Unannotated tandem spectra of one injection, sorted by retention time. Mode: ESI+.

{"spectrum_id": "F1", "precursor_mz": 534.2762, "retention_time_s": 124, "Mz": [244.9959,271.2065,279.1164,321.0302,335.1769,377.0900,433.1548,478.2168,489.2182,534.2749], "rel_int": [4,2,2,6,5,15,100,6,4,51]}

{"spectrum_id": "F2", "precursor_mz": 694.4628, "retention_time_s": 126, "Mz": [164.1166,184.0732,511.3466,562.3192,579.5330,632.2427,633.4126,634.1659,634.3010,634.3987,634.4336,635.3248,636.4177,677.3301,694.4700], "rel_int": [16,23,2,5,97,2,4,4,4,2,10,7,4,5,100]}

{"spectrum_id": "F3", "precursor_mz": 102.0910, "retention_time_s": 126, "Mz": [58.0673,60.0480,60.0840,61.0697,74.0986,84.0830,102.0934], "rel_int": [6,95,12,2,5,2,100]}

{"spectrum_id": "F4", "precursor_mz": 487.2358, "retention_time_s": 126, "Mz": [151.0565,217.0987,235.1112,281.0636,427.2207], "rel_int": [23,24,100,79,29]}

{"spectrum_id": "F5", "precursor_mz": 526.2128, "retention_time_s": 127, "Mz": [184.0726,185.0743,186.0801,223.0527,271.2058,279.1057,335.1795,397.0540,453.1273,507.3777,509.1819,526.2072], "rel_int": [7,3,2,12,2,2,4,3,26,2,100,6]}

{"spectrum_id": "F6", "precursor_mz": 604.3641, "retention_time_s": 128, "Mz": [74.0997,116.1434,119.0884,135.0775,146.9810,164.0130,263.1369,263.1498,341.3020,397.2120,487.2820,531.2868,541.3227,546.3511,587.4248,604.3618], "rel_int": [13,1,2,1,2,1,1,1,3,2,8,6,1,15,2,100]}

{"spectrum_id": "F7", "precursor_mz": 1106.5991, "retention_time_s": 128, "Mz": [119.0864,397.1964,531.2668,531.2901,575.3151,576.3303,576.3588,618.1843,1106.6145], "rel_int": [2,5,45,12,13,100,13,3,2]}

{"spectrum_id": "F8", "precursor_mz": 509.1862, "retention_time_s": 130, "Mz": [117.0041,147.1137,223.0531,321.0252,335.1909,453.1124], "rel_int": [9,27,56,20,15,100]}

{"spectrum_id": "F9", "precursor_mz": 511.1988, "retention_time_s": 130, "Mz": [104.1083,455.1395,511.1953], "rel_int": [2,57,100]}

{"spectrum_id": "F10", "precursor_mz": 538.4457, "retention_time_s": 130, "Mz": [163.1503,184.0739,185.0726,223.1673,237.1822,261.2258,279.2310,281.0476,282.1632,282.1774,283.0482,323.2194,371.3033,375.3462,379.3160,441.2009,467.3500,467.3863,480.3456,485.4024,497.2913,503.3922,503.4220,520.4194,521.4238,538.4490], "rel_int": [5,28,3,13,4,2,12,9,5,5,5,8,3,11,11,6,3,50,9,18,28,17,44,6,100,13]}

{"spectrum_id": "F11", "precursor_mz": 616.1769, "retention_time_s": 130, "Mz": [498.1487,557.1675,616.1809], "rel_int": [2,22,100]}

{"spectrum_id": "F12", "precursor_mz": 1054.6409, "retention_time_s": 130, "Mz": [184.0740,506.3682,524.3725,546.3533,1054.6377], "rel_int": [11,3,100,11,13]}

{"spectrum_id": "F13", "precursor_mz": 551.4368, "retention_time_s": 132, "Mz": [119.0865,120.0888,184.0732,295.1950,313.2011,439.1501,491.2949,493.3514,533.3218,534.2839,534.3235,551.4304], "rel_int": [6,3,6,100,5,4,6,5,4,18,4,54]}

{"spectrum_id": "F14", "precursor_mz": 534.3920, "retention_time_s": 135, "Mz": [104.1086,184.0799,377.0746,377.0911,433.1529,433.1742,477.1721,499.2215,534.3851], "rel_int": [65,40,6,6,70,37,26,27,100]}

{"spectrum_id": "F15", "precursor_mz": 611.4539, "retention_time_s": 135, "Mz": [184.0732,278.2130,280.2332,295.1966,313.2454,390.3475,404.3572,506.3537,506.3761,524.3716,551.4351,558.4591,576.4731,594.4891], "rel_int": [9,3,4,30,3,2,4,5,3,100,27,5,7,8]}

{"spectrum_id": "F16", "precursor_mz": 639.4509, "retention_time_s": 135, "Mz": [301.2094,387.2029,524.3496,524.3868,579.3187,622.2997,622.3254,639.4576], "rel_int": [6,7,8,5,11,6,4,100]}

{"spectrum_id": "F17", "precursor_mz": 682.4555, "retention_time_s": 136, "Mz": [104.1077,203.0123,459.2218,487.2790,503.2408,506.2842,554.3378,562.3260,620.2839,622.3374,661.2343,664.2808,680.3019,682.4586], "rel_int": [7,3,3,3,3,6,100,8,5,99,5,4,4,36]}

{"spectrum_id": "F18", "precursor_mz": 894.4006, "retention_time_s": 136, "Mz": [487.2836,521.1276,546.3473,547.3523,594.1661,638.1340,638.1636,638.1918,656.1646,894.4108], "rel_int": [15,21,10,3,23,7,100,3,11,95]}

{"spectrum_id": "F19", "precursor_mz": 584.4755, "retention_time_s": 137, "Mz": [89.0599,133.0854,177.1101,184.0732,185.0786,283.1759,327.2047,371.2278,508.3646,525.3768,526.3785,531.4399,554.3362,567.4488,584.4742], "rel_int": [3,7,4,6,2,2,2,28,4,12,60,1,5,5,100]}

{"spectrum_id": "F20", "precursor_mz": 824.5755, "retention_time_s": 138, "Mz": [465.2361,487.2695,487.2863,488.2701,524.3964,525.3875,546.3125,546.3537,720.3142], "rel_int": [52,5,16,5,5,3,8,100,21]}

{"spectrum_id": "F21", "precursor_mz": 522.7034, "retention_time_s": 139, "Mz": [88.1160,104.1042,184.0720,339.2975,504.3430,504.4144], "rel_int": [21,11,64,51,25,100]}

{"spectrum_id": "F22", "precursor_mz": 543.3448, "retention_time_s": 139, "Mz": [86.0940,104.1079,136.9294,162.9461,184.0743,323.2218,341.3035,447.2182,459.2115,503.2526,504.8102,506.2907,506.3608,513.8048,543.3453], "rel_int": [1,12,1,4,1,1,8,2,9,2,4,4,16,8,100]}

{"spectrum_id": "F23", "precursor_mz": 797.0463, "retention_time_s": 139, "Mz": [104.1069,184.0720,487.2801,506.3599,524.3713,546.3547,797.0399], "rel_int": [3,5,16,9,59,100,23]}

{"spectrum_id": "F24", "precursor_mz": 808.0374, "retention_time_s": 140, "Mz": [104.1103,487.2812,546.3550,808.0289], "rel_int": [2,34,100,18]}

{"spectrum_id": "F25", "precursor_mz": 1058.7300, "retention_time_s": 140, "Mz": [487.2863,524.3738,546.3183,546.3558,797.0379,1047.7404,1048.7834,1058.7251], "rel_int": [6,17,1,10,4,50,4,100]}

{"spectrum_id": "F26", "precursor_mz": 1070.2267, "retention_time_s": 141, "Mz": [104.1102,487.2798,488.2858,546.3537,547.3572,627.4703,1070.2186], "rel_int": [3,27,3,100,16,2,56]}

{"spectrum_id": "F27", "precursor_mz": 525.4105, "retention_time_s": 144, "Mz": [86.0977,104.1076,105.1107,125.0005,166.0639,184.0737,185.0771,258.1105,341.3084,342.3102,448.2954,507.3646,523.7016], "rel_int": [4,21,6,8,2,100,29,2,2,6,3,49,2]}

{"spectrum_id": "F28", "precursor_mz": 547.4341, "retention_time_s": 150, "Mz": [146.9922,397.2975,487.2758,487.3346,488.2773,547.4293], "rel_int": [11,9,65,10,100,80]}

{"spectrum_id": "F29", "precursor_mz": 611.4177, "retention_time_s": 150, "Mz": [355.0672,356.0727,576.4687,594.4701,594.4890], "rel_int": [9,22,100,17,11]}

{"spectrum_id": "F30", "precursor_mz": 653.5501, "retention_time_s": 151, "Mz": [59.0669,184.0722,371.2280,525.1688,580.2289,581.2427,635.2948,636.2770,636.3050,637.3076,653.5485], "rel_int": [10,3,5,2,5,35,3,3,8,100,66]}

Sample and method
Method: positive ion mode
Run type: pooled QC
Project: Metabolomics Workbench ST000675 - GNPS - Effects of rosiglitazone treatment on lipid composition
